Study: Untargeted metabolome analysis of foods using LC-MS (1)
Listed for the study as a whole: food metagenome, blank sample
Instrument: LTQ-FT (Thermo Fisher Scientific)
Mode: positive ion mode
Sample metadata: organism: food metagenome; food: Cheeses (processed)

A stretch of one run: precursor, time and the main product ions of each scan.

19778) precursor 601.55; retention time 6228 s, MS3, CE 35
strong (>30%): 265.2782 319.5346 321.4608
medium (5-30%): 181.4068 205.2623 212.8287 235.1183 245.2704 247.4395 255.2501 261.4656 263.1669 283.2849 313.2769 335.1459 339.5648 527.2613 528.1489
weak (<5%): 191.2233

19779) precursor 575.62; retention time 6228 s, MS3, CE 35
strong (>30%): 239.3015 263.3711 319.2560
medium (5-30%): 163.2180 178.9902 189.2484 201.2222 203.2469 235.1413 265.3582 287.3022 301.2217 313.4328 413.4610 429.7135 501.6507

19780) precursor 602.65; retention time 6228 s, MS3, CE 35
strong (>30%): 175.3918 340.6838
medium (5-30%): 266.0388 319.1733

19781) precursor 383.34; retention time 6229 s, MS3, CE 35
strong (>30%): 211.1327
medium (5-30%): 122.9083 126.9370 139.2259 155.1052 183.0081 257.3118 350.3145
weak (<5%): 109.0324 125.0772 136.9338 165.3151

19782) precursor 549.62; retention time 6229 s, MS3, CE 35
strong (>30%): 211.1166 237.3298 285.5513

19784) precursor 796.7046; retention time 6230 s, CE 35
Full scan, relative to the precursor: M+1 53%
strong (>30%): 467.4590 493.5293 575.6228 747.5732
medium (5-30%): 465.5226 468.4562 507.5089 508.5279 509.5344 519.3093 523.6667 536.4916 537.6403 547.4692 564.4427 565.5485 577.5927 592.7618 593.6201 603.7123 765.4340
weak (<5%): 521.5098

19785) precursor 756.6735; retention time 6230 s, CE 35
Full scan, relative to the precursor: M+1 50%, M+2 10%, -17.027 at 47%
strong (>30%): 427.2607 565.5228 615.4493 701.2919 739.6389
medium (5-30%): 233.0758 451.3431 473.2590 484.6619 512.8354 525.9791 528.5604 539.1768 574.5812 601.9933 637.0062 647.0388 650.4422 660.6882 684.7457 713.3718 738.5543

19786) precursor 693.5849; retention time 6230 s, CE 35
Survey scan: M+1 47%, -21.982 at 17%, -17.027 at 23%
strong (>30%): 465.5247 521.5141 539.2429
medium (5-30%): 411.4544 429.0989 467.5042 485.0978 493.5312
weak (<5%): 439.4351

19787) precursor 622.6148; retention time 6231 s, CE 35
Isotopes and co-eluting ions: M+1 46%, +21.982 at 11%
strong (>30%): 604.5870
medium (5-30%): 463.4443 479.3144 534.2382 576.6529 586.6093 591.5378
weak (<5%): 267.1525 326.0624 393.3401 447.5356 467.3836 477.3189 491.3762 563.4621 573.5471 605.4992 607.3434

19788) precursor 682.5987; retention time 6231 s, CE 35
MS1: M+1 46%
strong (>30%): 383.4362 437.4277 521.5372 549.5726
medium (5-30%): 409.4872 411.4291 439.4783 465.4015 493.5977 664.8404 665.5440
weak (<5%): 633.4122 651.4194

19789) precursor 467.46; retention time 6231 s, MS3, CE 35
strong (>30%): 154.8554 183.1290 211.2564 267.2314

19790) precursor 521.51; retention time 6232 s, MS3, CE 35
strong (>30%): 269.2196 505.3970
medium (5-30%): 187.0935 191.1597 225.1787 267.1808 313.4006 441.2510 493.5161
weak (<5%): 207.2600 351.2303 392.8646 409.4449 465.8690 469.0295

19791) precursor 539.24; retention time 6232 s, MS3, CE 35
strong (>30%): 521.4594

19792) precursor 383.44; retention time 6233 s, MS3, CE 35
strong (>30%): 183.0931 210.9792
medium (5-30%): 108.8487 123.2939 127.0680 137.1003 155.2109

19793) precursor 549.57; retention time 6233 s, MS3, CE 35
strong (>30%): 193.0619 211.2281 265.2639 285.6157 339.6301 351.2746
medium (5-30%): 313.6042

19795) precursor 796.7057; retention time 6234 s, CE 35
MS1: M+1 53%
strong (>30%): 465.4670 467.3768 491.3755 493.5222 747.5522
medium (5-30%): 468.3383 469.4491 508.3705 509.4888 519.6149 521.5841 523.1246 523.7514 536.3461 547.5620 549.8050 564.7084 575.5711 577.6654 592.6421 593.5412 764.9261

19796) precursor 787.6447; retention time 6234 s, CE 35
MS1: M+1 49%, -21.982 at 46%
strong (>30%): 321.2912 505.3872 531.5392 559.5676 587.6315 615.6099
medium (5-30%): 319.3423 320.3957 487.4525 489.4171 493.4324 503.4507 529.6195 530.5033 557.8591 558.6188 561.4941 586.8430 613.4996 614.5764 617.6937 643.6172

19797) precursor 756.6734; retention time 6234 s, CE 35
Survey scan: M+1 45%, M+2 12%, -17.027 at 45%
strong (>30%): 337.3743 397.3790 423.4176 450.3731 471.1185 479.1941 511.5755 521.2575 545.2138 551.5613 601.4665 606.6787 612.3843 615.7935 619.4980 649.7789 699.8870 722.4113 739.1873
medium (5-30%): 401.2540 474.3439 565.9512

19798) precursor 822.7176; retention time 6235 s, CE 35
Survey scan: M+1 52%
strong (>30%): 773.4838
medium (5-30%): 491.3843 494.8879 495.5855 507.4730 508.3763 509.4763 517.5246 519.4744 535.5048 545.5888 565.2382 573.5853 577.6851 591.6116 601.5264 603.6763 619.6450 701.5068 755.8646 791.5666
weak (<5%): 764.9012

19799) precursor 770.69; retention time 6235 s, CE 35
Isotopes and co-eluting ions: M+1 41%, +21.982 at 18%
strong (>30%): 439.3566 465.5088 467.3877 721.4459 739.0646
medium (5-30%): 285.7253 437.3057 472.7270 482.3905 495.4294 507.5069 511.8286 521.6843 523.6628 549.6971 550.7095 577.4979 601.3563 605.6210 613.3996 625.9537 629.2966

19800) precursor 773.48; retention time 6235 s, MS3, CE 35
strong (>30%): 303.5287 545.6960 755.7374
medium (5-30%): 315.3755 373.6119 425.7002 471.4044 493.6795 499.3774 509.2391 527.5457 572.5388 573.5901 615.4842 675.6226

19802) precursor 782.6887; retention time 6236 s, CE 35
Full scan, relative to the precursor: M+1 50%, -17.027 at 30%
strong (>30%): 347.6578 380.3802 475.0099 482.0275 522.7338 527.3249 578.2480 607.5432 621.4460 708.7391 746.8554 766.7786
medium (5-30%): 253.0915 421.4311 452.9142 546.5064 551.6068 573.2888 576.7101 579.6614 714.6570 750.5082

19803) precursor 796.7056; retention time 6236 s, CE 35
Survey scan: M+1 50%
strong (>30%): 467.4145 468.5710 491.5805 507.8896 575.8029 592.4230
medium (5-30%): 319.2814 465.4894 469.5050 493.5245 521.5602 523.6619 537.5336 547.2388 564.4454 591.6278 593.6541 729.9830 747.1366 747.7427 764.3510 765.3093

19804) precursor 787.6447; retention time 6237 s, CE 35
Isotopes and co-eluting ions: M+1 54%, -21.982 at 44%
strong (>30%): 321.3501 505.6874 531.5152 559.4553 587.5425 615.6089
medium (5-30%): 319.3634 467.2045 489.5684 493.9348 503.6697 504.8539 523.6063 530.4778 533.6012 586.6141 599.6161 614.8362 617.5234 643.6246 741.6823 769.9831

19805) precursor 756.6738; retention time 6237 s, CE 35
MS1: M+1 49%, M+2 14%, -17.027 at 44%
strong (>30%): 292.8464 341.1585 383.3137 409.1504 445.3801 475.0880 511.3831 558.1846 615.7257 654.6673 686.8265 698.7824 713.5961
medium (5-30%): 213.1785 395.3761 444.1082 528.7122 537.2315 633.6869 695.6796 712.6064 722.5062

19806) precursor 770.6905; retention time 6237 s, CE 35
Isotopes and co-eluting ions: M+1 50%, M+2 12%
strong (>30%): 439.5053 467.4769 549.4523 721.6837
medium (5-30%): 362.3060 383.1516 437.4234 464.7802 465.5189 468.6814 473.3414 493.4566 495.5291 521.6838 523.3752 601.5526 605.6198 629.5849 655.6519 683.5844 739.2399
weak (<5%): 501.8972

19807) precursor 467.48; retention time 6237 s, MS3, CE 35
strong (>30%): 154.5848 183.2382 411.8579

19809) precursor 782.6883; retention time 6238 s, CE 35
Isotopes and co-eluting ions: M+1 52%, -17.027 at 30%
strong (>30%): 509.2920 579.5304 764.5796 765.5593
medium (5-30%): 468.5417 521.5242 535.3969 537.4138 551.6700 563.4827 565.7576 577.6759 593.7626 601.5408 608.7457 614.4648 669.5339 680.3087 698.5978 736.4581 746.7734 755.1125

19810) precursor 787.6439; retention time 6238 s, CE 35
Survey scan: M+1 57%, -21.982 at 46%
strong (>30%): 321.2845 505.3776 531.5229 559.4839 587.5358 615.5282
medium (5-30%): 461.4387 467.1785 489.5717 502.2655 515.5666 529.4493 530.2912 533.5350 558.6365 561.3879 586.4926 593.5779 613.6328 614.7584 643.6938 755.6858

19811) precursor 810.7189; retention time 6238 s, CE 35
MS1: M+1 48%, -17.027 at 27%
strong (>30%): 467.3840 481.3084 519.2490 521.8149 528.8323 545.4148 555.3878 575.5123 639.5834 761.6710 792.5276 793.5626
medium (5-30%): 298.0692 464.7479 474.2610 479.5693 482.9114 507.6907 547.6394 583.5991 605.6669 690.9929

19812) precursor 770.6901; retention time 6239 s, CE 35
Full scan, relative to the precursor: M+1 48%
strong (>30%): 439.3705 467.3982 507.1986 567.4847 711.9066 712.8326 727.2022 739.3404
medium (5-30%): 373.2994 395.1331 424.8709 437.2852 454.4672 477.5524 484.2305 577.4924 623.4114 717.8448 728.7677 734.9606 738.6190 752.4600

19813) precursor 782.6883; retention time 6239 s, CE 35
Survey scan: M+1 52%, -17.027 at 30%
strong (>30%): 314.2064 493.4207 510.3626 527.6022 555.4772 580.6798 611.5781 625.6296 642.5436 647.4946 667.6701 691.9060 695.4037 709.6210 723.6107 733.3892 737.7563 765.5601
medium (5-30%): 317.1185 367.1997 549.4591 701.2953

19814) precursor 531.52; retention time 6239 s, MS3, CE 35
strong (>30%): 193.0081 288.7180 302.9359 321.2449 360.5269 361.2769 475.6641

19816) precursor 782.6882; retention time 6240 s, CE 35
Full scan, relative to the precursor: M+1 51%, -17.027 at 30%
strong (>30%): 509.4567 551.3829 579.4366 582.6703 662.5695 666.6299 742.0106
medium (5-30%): 343.3463 481.4528 495.5312 537.6370 546.7379 557.8043 607.7751 652.1933 681.5710 695.8191 716.5291 724.6861 728.3132 733.4887 747.3831

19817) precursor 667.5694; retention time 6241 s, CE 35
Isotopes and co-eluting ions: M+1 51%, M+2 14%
strong (>30%): 523.5306 541.1626
medium (5-30%): 383.3812 540.4417
weak (<5%): 400.9870

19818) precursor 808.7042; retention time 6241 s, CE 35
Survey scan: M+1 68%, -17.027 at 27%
strong (>30%): 551.4581 628.5098 706.5748 720.4552 743.7419 744.7339
medium (5-30%): 264.2701 369.2197 435.3372 453.2889 469.1429 477.3278 545.7526 574.5911 580.4980 604.5512 619.6059 636.6646 676.7454 759.6430 763.5196 789.8542

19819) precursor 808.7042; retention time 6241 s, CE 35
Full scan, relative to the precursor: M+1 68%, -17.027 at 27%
strong (>30%): 299.3101 463.3969 467.5620 481.7079 491.7479 519.2842 529.3929 535.5212 552.4548 555.4079 571.3942 618.5464 629.4714 639.5974 648.3901 650.4370 663.2997 760.2662 792.7843
medium (5-30%): 649.3464 693.9188 793.5387

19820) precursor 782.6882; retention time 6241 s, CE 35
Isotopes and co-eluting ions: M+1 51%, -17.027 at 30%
strong (>30%): 473.2734 495.5729 499.5026 510.4697 555.7132 611.3448 625.5154 681.2791 739.6827 744.5005 749.7678 765.6735
medium (5-30%): 421.1479 451.4645 465.4539 527.5887 535.9998 557.6502 580.5443 583.7369 605.7339 740.6970

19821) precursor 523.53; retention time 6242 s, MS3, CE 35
strong (>30%): 271.2989 507.5501
medium (5-30%): 211.0529 269.2806 289.1120 295.1268 313.2852
weak (<5%): 227.2722 279.3036 467.4902

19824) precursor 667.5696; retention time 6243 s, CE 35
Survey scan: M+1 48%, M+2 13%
strong (>30%): 523.5447 541.3452
medium (5-30%): 383.3840 540.7342
weak (<5%): 401.2173 563.1926

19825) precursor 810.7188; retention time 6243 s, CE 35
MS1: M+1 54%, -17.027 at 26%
strong (>30%): 319.1987 467.6667 481.3721 490.4478 508.5860 523.4807 529.6725 533.3901 551.3779 554.8168 557.7289 625.6915 629.5616 644.4780 647.4628 680.3969 707.9315 761.7599 790.1460 791.6028
medium (5-30%): 473.4510 575.8555

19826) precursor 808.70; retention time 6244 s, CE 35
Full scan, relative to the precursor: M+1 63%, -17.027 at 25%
strong (>30%): 313.2321 463.2416 563.3903 565.7020 578.2657 580.4036 602.1553 618.5844 678.5065 708.7369 732.8638 744.6126 758.4628 759.4554 774.7402 777.2645 790.0494 791.2556
medium (5-30%): 297.3708 497.2778 604.3278 625.7339

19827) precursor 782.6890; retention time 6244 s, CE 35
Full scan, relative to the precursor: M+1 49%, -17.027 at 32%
strong (>30%): 467.5612 509.5964 527.5894 549.7185 555.3947 563.6009 607.6215 621.3764 739.9483 749.7487 765.4926
medium (5-30%): 417.2482 493.2480 499.4589 501.4057 520.4825 535.5977 565.1656 618.9270 637.7840 723.6802 725.7383

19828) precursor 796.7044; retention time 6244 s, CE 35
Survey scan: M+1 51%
strong (>30%): 467.5371 491.5611 576.5781
medium (5-30%): 319.3505 465.4480 466.7177 468.5697 492.4444 493.4470 494.5379 519.7150 520.4285 524.6044 537.5164 547.4512 575.5508 593.5670 747.3556 748.3045 748.9258 765.1852 766.2388

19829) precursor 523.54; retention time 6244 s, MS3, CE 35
strong (>30%): 271.2789 507.5976
medium (5-30%): 269.2435 288.9861 295.3924 313.3058
weak (<5%): 211.0969 287.2056 485.3345

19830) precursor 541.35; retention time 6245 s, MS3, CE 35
strong (>30%): 354.5202

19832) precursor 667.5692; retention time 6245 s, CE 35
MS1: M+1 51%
strong (>30%): 523.5759 541.2312
medium (5-30%): 383.3937 401.1908 540.6223

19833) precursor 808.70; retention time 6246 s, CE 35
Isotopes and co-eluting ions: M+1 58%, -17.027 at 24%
strong (>30%): 331.3997 481.5643 495.5513 496.7457 509.3372 521.7500 535.7751 551.7524 608.4285 628.7386 630.7925 638.2635 646.5858 678.5548 706.4553 716.3566 720.4322 743.2151 748.9454 758.7481 790.8008
medium (5-30%): 313.2176

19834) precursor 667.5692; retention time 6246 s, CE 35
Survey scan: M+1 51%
strong (>30%): 523.5641 524.5408 541.2037
medium (5-30%): 383.4095 400.9997 542.2209
weak (<5%): 540.4254

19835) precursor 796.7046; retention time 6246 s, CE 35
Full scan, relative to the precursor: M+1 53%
strong (>30%): 467.5171 468.5669 493.5624 748.5837
medium (5-30%): 465.5215 466.4857 491.3669 492.5604 494.5321 509.5636 520.5236 521.5379 522.2632 523.3711 537.6035 547.5052 575.5212 576.5272 594.6187 747.5732 765.3411 779.6608

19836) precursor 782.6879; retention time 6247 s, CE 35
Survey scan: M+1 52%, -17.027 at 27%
strong (>30%): 355.2184 467.5128 494.4829 523.7513 529.7765 535.0302 537.4931 579.4732 585.8001 612.5446 613.6120 615.6692
medium (5-30%): 299.0871 479.3137 495.4811 501.4128 529.1417 541.8408 557.6763 564.5217 741.6718 753.0586

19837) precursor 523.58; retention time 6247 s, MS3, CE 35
strong (>30%): 271.2951 507.6058
medium (5-30%): 211.0374 269.3916 289.2131 295.2351 313.3564
weak (<5%): 253.0547 288.5909 311.4188 312.7299 369.4102

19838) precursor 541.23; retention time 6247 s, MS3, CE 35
strong (>30%): 523.4681

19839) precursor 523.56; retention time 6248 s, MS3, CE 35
strong (>30%): 271.2167 507.5778
medium (5-30%): 197.0380 208.0764 269.2209 272.2592 289.2848 290.0903 508.5591
weak (<5%): 215.1606 225.3321 249.1042 295.0302 477.5823

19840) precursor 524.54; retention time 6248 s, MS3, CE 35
strong (>30%): 508.5268
medium (5-30%): 211.0695 212.1788 269.0667 271.2283 272.2729 289.0831 290.2012 295.2231 296.2185 507.6155
weak (<5%): 183.1579 270.0049 313.1769 411.5911 417.5287 506.6816

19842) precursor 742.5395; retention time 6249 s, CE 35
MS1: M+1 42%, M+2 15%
strong (>30%): 601.5153

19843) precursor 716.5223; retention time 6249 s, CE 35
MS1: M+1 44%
strong (>30%): 575.5280
medium (5-30%): 699.3904
weak (<5%): 698.7682

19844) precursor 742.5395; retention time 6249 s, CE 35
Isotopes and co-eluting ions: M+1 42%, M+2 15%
strong (>30%): 602.5839
medium (5-30%): 523.4690 579.5928 601.6146 725.6313
weak (<5%): 459.4332 707.4258

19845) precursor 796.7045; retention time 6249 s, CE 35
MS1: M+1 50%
strong (>30%): 465.4169 466.7670 468.4622 491.4355 493.5165 494.5570 509.5111 547.4528 565.5215 575.6533 593.4252 747.5870 748.7053 765.0751
medium (5-30%): 510.6177 519.4957 521.7652 523.5717 537.3303 538.6537 548.4287 779.7289

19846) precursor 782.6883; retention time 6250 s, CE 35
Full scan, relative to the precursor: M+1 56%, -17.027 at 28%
strong (>30%): 281.2014 319.2809 462.4282 464.8914 467.5375 529.5555 557.5201 577.5778 766.1958
medium (5-30%): 493.6890 510.5834 523.1741 528.4534 535.5500 567.7740 594.4766 613.6077 696.5620 738.5270 741.8110 753.1590 768.0505

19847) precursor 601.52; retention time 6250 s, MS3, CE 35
strong (>30%): 265.2749 319.3829
medium (5-30%): 175.4960 217.2408 235.0576 245.4034 247.3023 263.2375 301.0134 321.4881 327.4421 337.3505 339.1719 341.3360 401.8616 509.5700 527.7936 544.5790
weak (<5%): 335.0003

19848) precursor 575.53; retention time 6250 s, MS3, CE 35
strong (>30%): 239.1940 263.3444 319.2556 501.3403
medium (5-30%): 164.9699 179.4881 180.6986 189.0327 205.6028 245.2539 279.0549 283.3296 297.5988 313.5352

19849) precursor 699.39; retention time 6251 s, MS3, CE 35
strong (>30%): 373.4133 419.1935 445.2788 463.5645 485.2483 491.3801 595.5900
medium (5-30%): 220.9585 267.0863 285.3326 292.9587 329.3895 503.6677 551.4968
